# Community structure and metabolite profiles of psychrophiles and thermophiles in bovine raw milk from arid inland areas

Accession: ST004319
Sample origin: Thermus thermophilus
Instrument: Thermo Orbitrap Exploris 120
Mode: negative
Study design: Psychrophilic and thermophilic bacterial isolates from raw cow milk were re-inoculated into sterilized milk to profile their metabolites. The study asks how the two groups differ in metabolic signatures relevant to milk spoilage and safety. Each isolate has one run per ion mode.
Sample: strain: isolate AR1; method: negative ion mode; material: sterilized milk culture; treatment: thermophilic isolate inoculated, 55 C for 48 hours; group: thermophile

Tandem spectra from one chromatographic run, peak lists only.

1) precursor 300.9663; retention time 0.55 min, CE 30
[100.934,833]
[214.966,773]
[232.925,179]
[300.965,999]

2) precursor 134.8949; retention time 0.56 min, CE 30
[74.089,49]
[99.076,50]
[134.895,999]

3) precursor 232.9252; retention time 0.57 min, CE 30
[56.608,155]
[87.686,176]
[109.178,143]
[149.390,146]
[153.980,141]
[175.725,145]
[214.915,483]
[232.924,999]

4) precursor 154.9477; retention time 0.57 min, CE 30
[45.294,177]
[52.381,150]
[54.713,163]
[71.287,155]
[111.020,379]
[143.357,164]
[154.948,999]

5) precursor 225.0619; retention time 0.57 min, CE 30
[78.627,999]

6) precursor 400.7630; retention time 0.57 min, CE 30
[56.464,773]
[59.042,766]
[83.158,828]
[86.328,838]
[103.620,819]
[105.528,845]
[149.666,724]
[382.755,999]
[400.766,809]

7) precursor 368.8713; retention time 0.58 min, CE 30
[60.271,850]
[61.101,742]
[103.735,785]
[104.417,766]
[116.928,999]
[181.167,728]
[218.301,726]
[220.293,730]
[263.527,749]

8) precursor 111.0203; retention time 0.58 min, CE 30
[41.999,628]
[64.970,139]
[111.020,999]

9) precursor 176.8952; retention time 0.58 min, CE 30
[48.019,999]
[73.380,996]

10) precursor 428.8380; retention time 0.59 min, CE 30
[61.641,244]
[116.929,999]
[122.793,254]
[358.186,259]
[371.268,258]

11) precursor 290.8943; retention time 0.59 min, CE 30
[116.425,941]
[133.094,988]
[203.624,999]
[204.159,931]
[287.355,962]

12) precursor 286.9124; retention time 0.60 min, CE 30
[66.481,153]
[71.313,144]
[78.944,172]
[232.924,999]

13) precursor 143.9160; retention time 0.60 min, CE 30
[43.226,90]
[46.465,99]
[73.582,94]
[81.340,111]
[99.926,999]
[143.917,232]

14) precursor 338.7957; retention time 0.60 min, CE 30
[181.066,273]
[330.174,260]
[338.797,999]

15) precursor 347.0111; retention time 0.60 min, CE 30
[129.056,175]
[149.139,101]
[173.045,999]
[242.169,110]

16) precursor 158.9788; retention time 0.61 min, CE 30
[40.276,386]
[43.848,438]
[49.169,482]
[60.816,402]
[126.078,443]
[130.984,999]
[148.045,434]

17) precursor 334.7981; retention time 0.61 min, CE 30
[65.302,319]
[125.229,318]
[130.536,314]
[303.526,323]
[316.787,428]
[334.800,999]

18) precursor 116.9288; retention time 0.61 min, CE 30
[73.030,11]
[99.926,20]
[116.929,999]

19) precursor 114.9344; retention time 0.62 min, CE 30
[67.699,50]
[114.934,999]

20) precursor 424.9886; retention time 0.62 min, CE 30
[60.496,331]
[70.851,358]
[80.387,347]
[94.208,306]
[101.568,338]
[157.013,337]
[173.046,999]

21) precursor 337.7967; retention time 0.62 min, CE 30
[50.088,320]
[54.431,350]
[56.565,283]
[337.798,999]

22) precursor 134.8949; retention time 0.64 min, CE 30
[76.065,56]
[96.979,71]
[104.101,66]
[134.895,999]

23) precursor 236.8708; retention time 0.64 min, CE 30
[50.112,129]
[221.412,124]
[236.872,999]

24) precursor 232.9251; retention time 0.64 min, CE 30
[50.475,210]
[64.054,212]
[66.137,215]
[89.802,202]
[106.193,201]
[111.431,234]
[141.637,253]
[171.560,212]
[214.915,608]
[232.925,999]

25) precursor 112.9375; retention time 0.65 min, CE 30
[44.998,86]
[68.996,39]
[95.953,27]
[112.938,999]

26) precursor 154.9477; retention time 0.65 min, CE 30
[47.817,189]
[66.576,209]
[76.272,181]
[100.368,191]
[105.178,179]
[111.020,292]
[125.497,184]
[126.195,171]
[154.948,999]

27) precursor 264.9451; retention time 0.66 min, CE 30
[149.053,270]
[176.965,739]
[220.013,290]
[220.956,999]
[264.945,844]

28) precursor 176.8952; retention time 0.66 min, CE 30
[63.848,304]
[176.896,999]

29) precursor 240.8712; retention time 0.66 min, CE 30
[51.236,62]
[52.834,60]
[58.575,54]
[62.228,55]
[62.756,63]
[90.628,61]
[238.392,66]
[240.871,999]

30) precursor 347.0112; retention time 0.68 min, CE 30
[52.993,783]
[58.185,658]
[155.277,688]
[173.046,999]
[182.568,633]
[268.083,847]

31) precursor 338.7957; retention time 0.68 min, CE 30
[57.241,228]
[87.740,223]
[174.636,280]
[254.655,281]
[320.787,310]
[338.797,999]

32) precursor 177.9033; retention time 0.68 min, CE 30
[45.983,335]
[50.950,374]
[85.212,364]
[177.903,999]

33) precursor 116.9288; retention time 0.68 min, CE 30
[73.030,14]
[99.926,22]
[116.929,999]

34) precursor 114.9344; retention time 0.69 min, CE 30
[40.101,52]
[45.794,37]
[58.277,39]
[62.540,39]
[114.934,999]

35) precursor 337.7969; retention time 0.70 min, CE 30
[59.448,329]
[73.468,318]
[75.866,323]
[83.809,317]
[100.193,344]
[110.529,313]
[169.150,323]
[337.798,999]

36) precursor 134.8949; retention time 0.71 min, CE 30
[75.009,60]
[134.895,999]

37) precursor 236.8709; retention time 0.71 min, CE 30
[216.910,999]
[217.909,32]
[218.906,340]
[236.869,62]

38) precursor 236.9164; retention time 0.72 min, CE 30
[216.910,393]
[217.909,15]
[218.906,145]
[236.916,999]

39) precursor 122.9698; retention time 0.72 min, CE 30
[94.030,5]
[96.977,6]
[122.970,999]

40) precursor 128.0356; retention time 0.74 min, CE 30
[84.046,9]
[128.036,999]
